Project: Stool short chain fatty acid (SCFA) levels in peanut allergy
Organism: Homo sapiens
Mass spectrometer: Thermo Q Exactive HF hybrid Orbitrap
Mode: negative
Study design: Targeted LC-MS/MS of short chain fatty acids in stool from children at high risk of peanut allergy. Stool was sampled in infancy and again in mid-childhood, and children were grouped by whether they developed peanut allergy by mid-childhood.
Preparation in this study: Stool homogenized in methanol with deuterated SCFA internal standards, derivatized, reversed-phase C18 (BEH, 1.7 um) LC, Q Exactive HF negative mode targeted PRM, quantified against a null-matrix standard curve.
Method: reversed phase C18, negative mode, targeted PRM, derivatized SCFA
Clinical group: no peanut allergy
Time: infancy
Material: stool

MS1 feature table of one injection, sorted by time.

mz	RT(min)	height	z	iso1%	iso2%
312.006	6.95	8.9e3	-	-	-
346.045	6.95	1.1e4	-	-	-
376.904	6.95	9.9e3	-	-	-
326.994	6.95	9.3e3	-	-	-
187.941	6.95	8.3e3	-	-	-
188.907	6.96	1.1e4	-	-	-
201.932	6.96	1.0e4	-	-	-
181.016	6.96	8.5e3	-	-	-
275.906	6.96	8.0e3	-	-	-
243.124	6.96	7.9e3	-	-	-
156.894	6.96	7.0e3	-	-	-
208.934	6.96	2.5e4	-	-	-
374.907	6.96	2.0e4	-	-	-
224.999	6.96	2.0e4	-	-	-
458.161	6.96	1.9e4	-	-	-
314.993	6.96	1.3e4	-	-	-
176.951	6.96	1.3e4	-	-	-
329.143	6.96	1.2e4	-	-	-
316.000	6.96	8.8e3	-	-	-
390.902	6.96	7.0e3	-	-	-
241.054	6.96	2.6e4	-	-	-
247.050	6.96	2.3e4	-	-	-
442.894	6.96	1.4e4	-	-	-
157.871	6.96	1.3e4	-	-	-
224.921	6.96	1.1e4	-	-	-
183.027	6.96	1.0e4	-	-	-
291.884	6.96	1.0e4	-	-	-
306.040	6.96	1.0e4	-	-	-
250.965	6.96	9.7e3	-	-	-
352.872	6.96	7.5e3	-	-	-
297.080	6.96	7.2e3	-	-	-
308.959	6.97	1.5e4	-	-	-
160.892	6.97	8.5e3	-	-	-
152.046	6.97	7.4e3	-	-	-
163.039	6.97	6.1e3	-	-	-
305.971	6.97	2.1e4	-	-	-
306.050	6.97	1.8e4	-	-	-
227.981	6.97	1.5e4	-	-	-
273.918	6.97	1.5e4	-	-	-
307.969	6.97	1.3e4	-	-	-
298.105	6.97	1.3e4	-	-	-
399.920	6.97	1.2e4	-	-	-
199.899	6.97	1.0e4	-	-	-
240.911	6.97	1.0e4	-	-	-
372.902	6.97	1.0e4	-	-	-
488.970	6.97	9.8e3	-	-	-
305.967	6.97	9.7e3	-	-	-
338.136	6.97	8.0e3	-	-	-
184.889	6.97	6.9e3	-	-	-
165.066	6.98	1.5e4	-	-	-
417.153	6.98	1.4e4	-	-	-
309.880	6.98	1.1e4	-	-	-
228.963	6.98	9.3e3	-	-	-
203.218	6.98	8.2e3	-	-	-
207.278	6.98	7.0e3	-	-	-
323.063	6.98	1.2e4	-	-	-
154.990	6.98	9.6e3	-	-	-
288.937	6.98	9.3e3	-	-	-
453.130	6.98	6.8e3	-	-	-
231.087	6.98	6.6e3	-	-	-
244.948	6.98	6.5e3	-	-	-
199.939	6.98	4.9e3	-	-	-
196.946	6.99	1.6e4	-	-	-
324.071	6.99	1.0e4	-	-	-
235.990	6.99	1.0e4	-	-	-
200.919	6.99	8.9e3	-	-	-
218.970	6.99	5.7e3	-	-	-
218.982	6.99	1.0e4	-	-	-
185.006	6.99	6.4e3	-	-	-
248.909	6.99	5.9e3	-	-	-
351.901	6.99	5.7e3	-	-	-
164.895	6.99	4.8e3	-	-	-
170.985	7.00	9.0e3	-	-	-
427.859	7.00	8.3e3	-	-	-
169.050	7.00	5.2e3	-	-	-
225.915	7.00	8.1e3	-	-	-
153.932	7.00	7.7e3	-	-	-
180.930	7.00	6.2e3	-	-	-
174.001	7.00	5.3e3	-	-	-
375.844	7.00	4.6e3	-	-	-
222.906	7.00	4.5e3	-	-	-
269.103	7.00	3.9e3	-	-	-
339.908	7.00	8.7e3	-	-	-
462.879	7.00	5.7e3	-	-	-
193.050	7.00	4.2e3	-	-	-
321.912	7.01	4.4e3	-	-	-
343.122	7.01	4.2e3	-	-	-
385.874	7.01	4.2e3	-	-	-
235.863	7.02	7.5e3	-	-	-
295.882	7.02	6.1e3	-	-	-
390.092	7.02	6.1e3	-	-	-
264.909	7.02	4.2e3	-	-	-
259.014	7.02	4.1e3	-	-	-
212.020	7.02	3.9e3	-	-	-
155.873	7.02	2.5e4	-	-	-
180.923	7.02	7.1e3	-	-	-
187.888	7.02	6.1e3	-	-	-
174.915	7.02	5.2e3	-	-	-
291.865	7.02	4.9e3	-	-	-
356.888	7.02	4.5e3	-	-	-
